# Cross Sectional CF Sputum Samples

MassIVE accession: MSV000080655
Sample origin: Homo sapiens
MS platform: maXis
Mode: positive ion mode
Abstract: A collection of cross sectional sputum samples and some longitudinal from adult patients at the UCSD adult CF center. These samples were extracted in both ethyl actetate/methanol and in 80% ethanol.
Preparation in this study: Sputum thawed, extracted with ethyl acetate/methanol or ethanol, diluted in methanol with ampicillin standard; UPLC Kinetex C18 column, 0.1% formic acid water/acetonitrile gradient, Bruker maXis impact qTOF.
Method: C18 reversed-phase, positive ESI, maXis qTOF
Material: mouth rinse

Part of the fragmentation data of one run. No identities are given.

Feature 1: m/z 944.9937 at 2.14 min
strong (>30%): 138.9026 172.1072 422.6892 468.7337 484.6749 520.8626 527.7084 532.8124 534.9206 550.6248 570.6043 573.8141 574.2142 616.7402 630.5857 641.0518 661.9918 674.4995 687.5411 701.6656 738.4694 745.7584 772.1595 780.4232 840.6641 895.2461 898.5621 920.9866

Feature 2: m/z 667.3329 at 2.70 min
strong (>30%): 244.1286
medium (5-30%): 135.0037 147.0775 148.0799 155.0877 157.1005 198.1009 200.8554 214.1294 245.1336 245.8420 331.1600 335.1256 397.2263 416.1103 439.1908 439.2458 439.2950 467.7399 484.1016 496.2695 502.7573 545.7717 546.2806 560.7181 603.3167 649.8087 667.3341

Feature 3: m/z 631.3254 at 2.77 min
strong (>30%): 127.0867 155.0822 226.1217 244.1271 245.1306 275.1328 283.1775 289.1524 297.1571 361.2130 380.2354 409.2251 465.7477 495.2532 496.2606 504.5888 526.3026 527.2957 534.3097 536.0665 536.9275 623.3491 624.3592
medium (5-30%): 198.1236 252.1313 409.7200 565.2537 568.9962

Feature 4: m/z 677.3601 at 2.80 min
strong (>30%): 127.0878 155.0825
medium (5-30%): 145.1807 156.0802 193.0418 224.1392 244.1298 270.8303 275.1263 283.1703 323.1520 332.1545 395.1693 401.9516 407.6911 424.1951 437.0653 446.3485 450.8029 454.2112 472.2441 477.2425 477.2729 523.1478 554.7849 564.9636 575.8881 583.0468

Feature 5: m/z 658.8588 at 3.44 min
strong (>30%): 279.1317
medium (5-30%): 101.0681 137.0207 138.0675 148.0691 263.1419 266.1526 280.1377 327.2143 330.1949 338.1988 358.2165 359.0354 380.2099 386.7237 423.9940 433.2250 435.2503 436.7437 470.2974 484.2900 544.2758 550.0281 558.3251 580.3757 581.9715 641.3107 641.3897

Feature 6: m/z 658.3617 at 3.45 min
strong (>30%): 226.1142 279.1336
medium (5-30%): 127.0946 169.1084 338.1984 342.9552 371.2437 378.0928 387.2192 394.2134 433.2003 435.2460 435.7606 442.0872 454.2448 471.2638 481.2893 500.0425 506.7908 519.2961 519.8029 520.3323 544.2805 545.2739 567.8444 579.3658 635.8285 658.3647

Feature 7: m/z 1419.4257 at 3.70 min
strong (>30%): 372.0972
medium (5-30%): 350.1172 373.1021 374.0953 721.2060 722.2098
weak (<5%): 1384.9645

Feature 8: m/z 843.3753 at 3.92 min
strong (>30%): 229.1565 843.3732
medium (5-30%): 84.0486 183.1459 199.0787 203.9379 208.1065 230.1582 297.1504 328.2198 366.2125 403.0799 404.0543 447.2303 465.7430 471.2203 567.0391 610.3048 636.6605 669.3312 695.8644 738.6261 761.6998 783.4083 801.2635 807.1263 821.5862 826.6652

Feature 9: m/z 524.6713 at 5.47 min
strong (>30%): 160.0428 333.0892
medium (5-30%): 87.0272 107.0681 114.0403 151.0862 161.0480 165.8412 184.0752 191.0765 200.0349 201.0649 208.1070 213.0714 217.0642 234.0921 248.1071 259.0709 263.9196 280.1141 289.1016 317.9460 334.0942 334.1251 350.1181 381.1526 398.1834 483.1664

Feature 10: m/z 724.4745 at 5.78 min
strong (>30%): 437.1953 438.1976
medium (5-30%): 129.1038 135.0016 163.1135 171.0781 204.0971 254.8375 304.1200 310.2742 310.9036 354.1183 374.7761 383.9328 394.1939 402.8329 439.1890 442.9908 479.1944 499.9095 503.1192 537.7341 579.9406 599.9193 601.7904 612.2911 612.9357 635.8038

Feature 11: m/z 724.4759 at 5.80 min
strong (>30%): 437.1940 438.1949
medium (5-30%): 94.8594 103.1209 106.9118 110.0718 120.0843 129.1014 133.0866 141.0995 144.9842 209.0996 233.1228 256.1049 301.1490 310.2709 337.0645 341.1938 381.0941 388.9381 432.7161 437.2645 439.1910 441.2028 523.2381 531.1160 667.2910 684.3392

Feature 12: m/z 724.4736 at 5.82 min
strong (>30%): 310.2694 437.1937 438.1939
medium (5-30%): 140.0836 144.0642 159.1116 235.1181 245.8203 277.1178 288.3314 307.0143 310.3307 317.7864 334.0530 338.2298 369.1743 382.1893 409.4747 437.0523 437.2513 439.1985 441.1638 441.2050 457.2704 460.9762 486.2912 543.9468 572.0488

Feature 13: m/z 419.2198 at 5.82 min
strong (>30%): 189.0305
medium (5-30%): 75.0346 91.9412 95.0550 121.1529 127.0362 135.0892 147.1151 161.1391 164.9339 171.0423 176.0308 184.9879 190.0321 194.2255 207.0697 207.1126 213.0508 245.0935 245.1227 262.9226 269.1185 300.8525 300.9318 312.0048 323.8679 377.0342 402.2063

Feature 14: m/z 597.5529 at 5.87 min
strong (>30%): 310.2695
medium (5-30%): 132.9905 144.8121 157.8655 207.0614 207.1472 216.0296 249.1794 270.9187 288.3014 298.8942 299.9571 306.8614 310.3185 310.9001 311.2755 312.2874 314.1284 356.7606 391.1922 402.0833 437.1984 450.9676 454.7538 460.8744 471.1303 503.9351 560.2250

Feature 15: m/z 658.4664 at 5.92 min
strong (>30%): 244.2630
medium (5-30%): 110.0715 120.0811 126.0168 214.7984 243.8051 245.1012 245.2668 245.3035 271.1510 282.1008 308.0046 331.2002 371.0027 391.8845 437.1949 439.2166 448.1646 457.0500 464.9846 483.5340 485.2621 521.1855 533.2950 533.8781 541.0213 542.9326 610.2957

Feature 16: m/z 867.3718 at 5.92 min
strong (>30%): 453.1678 455.1691
medium (5-30%): 135.0086 170.1208 176.0653 209.0886 211.0392 214.1201 326.2696 337.1197 343.8874 355.6875 391.7389 399.9336 437.1993 446.7056 453.0504 453.2419 454.1680 472.9097 548.0862 558.7626 567.0066 626.9577 675.2078 684.9434 723.8766 782.1522

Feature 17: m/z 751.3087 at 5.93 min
strong (>30%): 437.1926 438.1917
medium (5-30%): 107.0517 128.0691 129.1009 130.1018 201.0922 228.1059 232.8348 288.2912 296.9349 297.9978 299.1435 339.2876 341.1649 344.0201 346.9576 363.2971 392.0576 392.9989 407.1374 431.5100 436.5086 437.0446 437.2719 439.1999 495.9616 542.1084

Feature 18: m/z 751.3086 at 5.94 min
strong (>30%): 337.1056 437.1935 438.1964
medium (5-30%): 101.0801 135.0023 136.0753 140.9743 156.8329 158.0202 229.0824 233.0877 264.0939 300.1529 300.8007 310.9592 327.1998 337.2360 338.1493 340.2068 343.1500 346.9534 437.2493 439.2086 596.8209 641.9479 657.0958 708.8558 723.3729

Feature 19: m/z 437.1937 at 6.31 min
strong (>30%): 437.1921
medium (5-30%): 107.0908 303.1187 322.1853
weak (<5%): 98.9767 108.0908 119.0844 120.0244 120.0953 128.9886 138.0279 177.0742 179.0686 188.0313 203.0221 214.9790 229.0870 256.9584 259.0928 268.2487 268.8350 280.9966 321.1264 328.0421 330.2962 345.9140 381.2069 435.2177

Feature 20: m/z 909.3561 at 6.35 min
strong (>30%): 437.1931 438.1979
medium (5-30%): 439.2055 440.2043 491.1235 495.1525 496.1596 499.1544
weak (<5%): 167.1007 182.9631 311.2563 337.1013 399.1387 494.3227 496.2645 497.1491 504.1049 509.1700

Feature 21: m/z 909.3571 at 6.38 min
strong (>30%): 437.1931 495.1527
medium (5-30%): 438.1959 439.1955 453.1619 471.1943 491.1254 496.1514 497.1490 498.1562 499.1632
weak (<5%): 80.9479 159.0965 191.0226 229.0917 295.8568 311.2542 383.9600 436.9489 453.0595 490.1922 494.3091 582.1495 628.5514

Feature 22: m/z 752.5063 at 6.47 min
strong (>30%): 437.1934
medium (5-30%): 337.1043 338.1040 338.3018 339.3040 438.1959 439.1981

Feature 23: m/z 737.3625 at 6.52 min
strong (>30%): 323.1590 437.1943
medium (5-30%): 135.0049 150.9836 189.1286 255.0658 320.1759 321.0693 321.1940 323.2188 324.1006 324.1571 324.9780 325.1697 341.1683 374.1488 398.9321 405.1420 412.9093 438.1959 439.1888 439.2204 459.1770 460.1700 462.2448 542.3209 676.3752 723.1702

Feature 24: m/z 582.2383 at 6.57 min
strong (>30%): 437.1946 438.1928
medium (5-30%): 135.0040 144.0357 161.8340 164.1129 164.9211 167.0443 169.0724 179.1037 183.9730 195.1161 197.1874 204.9927 234.2201 272.2980 293.1789 303.1173 337.0978 395.2564 406.1313 409.1978 422.1995 422.3507 437.2940 478.2854 498.9367 502.6557

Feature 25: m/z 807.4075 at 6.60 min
strong (>30%): 437.1927 438.1952
medium (5-30%): 150.9863 168.0350 175.1329 211.1115 231.0911 231.1727 270.9721 279.2502 303.1677 306.0960 330.1124 332.9501 388.1630 391.1624 391.2829 393.1682 394.1745 395.0156 395.3040 437.3400 470.1948 517.1637 543.1229 629.0355 658.1525 762.8868

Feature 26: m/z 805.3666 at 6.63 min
strong (>30%): 437.1931 438.1967
medium (5-30%): 391.1584 439.1939

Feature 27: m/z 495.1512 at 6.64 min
strong (>30%): 184.0732
medium (5-30%): 125.0012 185.0715 437.1935 438.1961
weak (<5%): 86.0974 176.0598 216.1259

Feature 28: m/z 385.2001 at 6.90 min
strong (>30%): 133.0651 134.0687
medium (5-30%): 85.0020 95.0474 103.0523 105.0712 107.0846 123.0795 134.0862 151.0692 156.1393 195.8803 228.1149 230.8884 251.0058 269.2459 285.2144 324.3155 367.2216
weak (<5%): 133.1349 213.9775

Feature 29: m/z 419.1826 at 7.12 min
strong (>30%): 419.1831
medium (5-30%): 120.0897 135.0084 146.9802 164.1076 165.0716 169.0153 178.0861 209.1115 210.0467 223.8653 242.9428 269.1838 270.2710 285.1111 301.1319 310.9208 313.8969 319.0493 320.3289 321.1326 329.1121 336.1929 337.1011 353.3254 402.1147 416.3041 417.2224

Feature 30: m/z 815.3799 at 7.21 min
strong (>30%): 184.0737
medium (5-30%): 133.9825 136.1426 137.0836 140.0695 162.0488 183.9781 198.8600 208.0033 211.0477 256.0859 267.2565 283.1767 320.0016 327.6784 414.2474 416.9951 419.1814 420.1779 437.1979 461.9286 516.9413 557.1984 605.5604 630.7057 631.6097 648.7607 735.0973
